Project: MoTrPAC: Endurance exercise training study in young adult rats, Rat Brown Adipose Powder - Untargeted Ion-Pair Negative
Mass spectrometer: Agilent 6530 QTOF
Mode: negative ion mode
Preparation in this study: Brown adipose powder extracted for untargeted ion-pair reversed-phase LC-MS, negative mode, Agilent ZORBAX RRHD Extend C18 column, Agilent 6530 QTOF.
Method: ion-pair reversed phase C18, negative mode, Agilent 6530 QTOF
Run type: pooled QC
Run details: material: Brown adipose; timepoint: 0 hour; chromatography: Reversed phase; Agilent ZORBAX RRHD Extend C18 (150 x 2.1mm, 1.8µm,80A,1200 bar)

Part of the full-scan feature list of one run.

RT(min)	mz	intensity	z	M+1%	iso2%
10.57	445.060	1.3e4	1	42	-
10.65	579.027	1.6e5	1	18	5
10.65	601.009	1.7e4	1	19	-
10.67	804.096	2.1e4	1	35	-
10.69	801.095	1.2e4	1	30	-
10.70	887.117	3.3e4	1	36	10
10.74	784.150	4.6e5	1	31	8
10.74	991.209	5.4e4	1	39	20
10.74	806.131	3.8e4	1	36	9
10.74	869.127	1.4e4	1	43	9
10.75	544.048	2.0e4	1	18	6
10.77	638.031	5.0e4	1	24	5
10.77	630.086	1.4e4	1	25	-
10.80	482.962	1.5e4	1	17	-
10.94	1056.947	1.6e4	-	-	-
10.95	527.970	6.0e4	-	-	-
10.95	1050.932	2.7e4	1	33	10
10.95	606.931	1.2e4	1	16	-
10.97	505.989	8.5e5	1	14	4
10.97	1012.985	2.1e5	1	26	8
10.97	1034.966	5.8e4	1	27	9
10.97	603.956	2.0e4	1	20	8
10.97	885.112	2.0e4	1	89	40
10.97	1028.002	1.2e4	1	28	9
10.99	521.007	2.8e4	-	-	-
11.02	1065.895	3.3e4	1	30	12
11.02	558.899	1.3e4	1	20	7
11.07	612.947	1.2e4	1	17	-
11.18	972.114	1.8e4	1	44	27
11.22	130.944	3.0e4	-	-	-
11.25	61.989	8.0e5	-	-	-
11.25	326.193	3.7e5	1	14	3
11.25	124.984	2.5e5	-	-	-
11.27	1124.087	2.3e4	1	43	23
11.32	1071.178	8.5e5	1	42	20
11.32	535.085	1.7e5	2	42	-
11.32	1071.679	5.1e4	1	37	-
11.32	1082.168	4.0e4	2	82	-
11.33	1093.661	1.5e4	1	39	8
11.33	546.076	1.3e4	1	21	-
11.35	1093.158	1.4e5	1	44	22
11.37	1115.139	4.3e4	1	44	22
11.38	766.107	3.5e4	1	30	14
11.38	814.092	2.2e4	1	24	10
11.38	1137.121	1.7e4	1	50	23
11.47	846.064	2.3e4	1	29	17
11.55	372.214	1.3e4	1	30	-
11.67	1122.188	1.8e4	1	42	22
11.68	212.979	1.3e4	-	-	-
11.78	402.297	2.4e4	1	26	5
11.78	399.323	2.1e4	1	25	5
12.02	217.003	1.2e4	1	11	-
12.07	225.927	2.3e4	-	-	-
12.65	512.269	1.3e4	1	28	-
12.67	514.284	1.4e4	1	30	12
12.85	445.187	1.2e4	1	29	-
12.93	982.991	3.0e5	1	21	4
12.93	980.016	1.2e5	1	23	4
13.18	356.172	2.9e4	1	19	-
13.18	293.176	1.8e4	1	27	-
13.46	514.285	6.7e4	1	30	8
13.46	599.262	1.7e4	1	26	13
13.48	473.218	4.2e4	1	33	7
13.48	558.328	1.8e4	1	32	-
13.60	447.134	6.2e4	1	18	-
13.60	510.129	2.6e4	1	27	-
13.60	532.111	1.8e4	1	23	-
13.60	787.046	1.2e4	1	34	36
13.60	617.088	1.1e4	1	25	20
13.65	448.172	1.4e4	-	-	-
13.68	277.181	6.4e4	1	19	-
13.68	741.809	1.2e4	-	-	-
13.70	486.876	1.2e4	-	-	-
13.78	542.334	7.8e5	1	33	7
13.78	539.359	4.4e5	1	36	7
13.80	146.966	2.5e4	-	-	-
13.81	571.853	1.3e4	-	-	-
13.91	59.014	2.3e4	-	-	-
13.91	367.212	1.9e4	1	21	-
13.91	656.831	1.2e4	-	-	-
14.03	470.244	1.7e4	-	-	-
14.05	571.831	1.4e4	-	-	-
14.05	656.807	1.3e4	-	-	-
14.05	741.781	1.2e4	-	-	-
14.05	486.859	1.2e4	-	-	-
14.08	327.185	1.6e4	1	23	-
14.15	470.238	1.9e4	-	-	-
14.16	571.826	1.4e4	-	-	-
14.16	656.800	1.3e4	-	-	-
14.23	501.274	2.7e4	1	29	11
14.26	146.960	2.6e4	-	-	-
14.26	741.773	1.4e4	-	-	-
14.28	486.854	1.3e4	-	-	-
14.39	265.137	1.5e5	1	13	4
14.39	529.331	2.7e4	1	31	8
14.39	350.111	1.5e4	-	-	-
14.46	297.142	3.3e5	1	19	5
14.46	561.336	4.6e4	1	34	9
14.46	382.116	3.7e4	1	20	8
14.46	467.090	2.1e4	1	24	9
14.46	552.065	2.0e4	1	21	12
14.46	637.038	1.7e4	1	24	10
14.48	722.012	1.5e4	1	21	11
14.48	806.987	1.2e4	1	25	13
14.49	327.183	1.7e4	-	-	-
14.53	205.153	2.1e4	1	17	-
14.58	334.194	1.8e4	1	19	-
14.59	661.253	4.8e4	1	34	-
14.59	309.163	1.7e4	-	-	-
14.64	576.359	3.4e4	1	28	-
14.64	982.951	2.2e4	-	-	-
14.64	651.058	1.9e4	1	23	-
14.64	815.256	1.3e4	1	40	-
14.64	736.033	1.2e4	1	27	15
14.64	730.281	1.2e4	-	-	-
14.68	311.163	7.6e5	1	20	6
14.68	421.218	1.6e5	1	22	8
14.68	575.362	8.8e4	-	-	-
14.68	396.139	7.3e4	1	21	8
14.68	481.115	3.0e4	1	20	11
14.68	297.147	2.5e4	-	-	-
14.68	645.314	1.9e4	1	37	18
14.68	353.193	1.4e4	-	-	-
14.68	506.193	1.1e4	1	25	-
14.69	199.166	1.5e4	-	-	-
14.71	623.333	2.0e4	1	41	-
14.71	651.066	1.9e4	1	21	-
14.71	360.214	1.7e4	-	-	-
14.71	730.290	1.3e4	-	-	-
14.78	704.267	3.5e4	1	35	-
14.78	621.296	1.4e4	-	-	-
14.79	595.289	6.1e4	1	32	8
14.79	568.270	2.3e4	1	36	-
14.79	522.304	1.4e4	1	29	-
14.81	434.238	4.1e4	1	25	-
14.81	738.280	1.3e4	-	-	-
14.83	544.273	1.9e4	1	35	-
14.84	410.238	1.6e5	1	23	6
14.84	520.268	2.3e4	1	29	-
14.84	450.263	2.1e4	1	27	-
14.84	663.294	1.6e4	1	34	-
14.84	495.214	1.6e4	1	26	-
14.86	325.185	5.9e5	-	-	-
14.86	386.237	1.7e5	1	24	8
14.86	653.302	1.2e5	1	38	-
14.86	589.389	6.0e4	1	36	14
14.86	410.162	4.4e4	1	27	7
14.86	555.304	2.1e4	1	36	9
14.86	471.215	2.1e4	1	26	-
14.86	495.140	1.9e4	1	24	10
14.88	293.179	7.5e4	1	16	5
14.88	507.273	5.7e4	1	26	-
14.88	557.385	1.1e4	1	29	-
14.91	580.118	1.6e4	1	20	11
14.96	524.278	5.7e4	1	30	-
14.96	629.321	4.2e4	1	31	9
14.96	626.346	2.2e4	1	41	-
14.98	500.278	1.9e5	1	28	6
14.98	585.256	3.0e4	1	29	-
14.98	548.319	2.5e4	1	33	-
14.98	868.517	1.7e4	-	-	-
14.98	1043.611	1.6e4	1	64	22
14.98	621.304	1.5e4	1	38	-
14.98	670.233	1.3e4	1	26	-
14.99	605.321	2.7e5	1	30	7
14.99	602.346	1.5e5	1	36	8
14.99	690.298	2.9e4	1	35	11
14.99	775.275	1.3e4	1	30	-
14.99	1148.651	1.3e4	1	63	18
14.99	860.254	1.3e4	1	37	-
15.01	571.289	8.6e4	1	28	7
15.01	718.417	3.1e4	1	45	15
15.01	1019.610	1.3e4	1	65	22
15.03	476.278	1.0e5	1	28	6
15.03	1124.653	1.5e4	1	61	24
15.03	561.256	1.5e4	1	36	10
15.04	581.322	4.2e5	1	30	6
15.04	578.347	2.5e5	1	31	7
15.04	666.299	4.4e4	1	27	7
15.04	1100.653	3.3e4	1	60	22
15.04	751.276	2.0e4	1	32	-
15.04	995.610	1.5e4	1	45	20
15.04	663.324	1.3e4	1	28	9
15.04	1185.630	1.3e4	1	61	25
15.04	660.349	1.1e4	1	34	-
15.06	836.253	2.2e4	1	29	8
15.06	921.231	1.2e4	1	29	12
15.08	362.237	1.5e5	1	23	7
15.08	339.200	1.1e5	1	23	6
15.08	447.215	1.8e4	1	24	-
15.09	698.286	7.6e4	1	36	9
15.09	597.305	7.5e4	1	32	9
15.09	695.311	5.8e4	1	39	9
15.09	1028.337	2.8e4	1	46	20
15.09	483.273	2.7e4	1	30	7
15.09	337.205	1.5e4	1	17	-
15.09	603.404	1.3e4	-	-	-
15.09	682.282	1.2e4	1	31	-
15.11	526.294	2.3e4	1	37	-
15.13	452.278	1.4e4	1	26	-
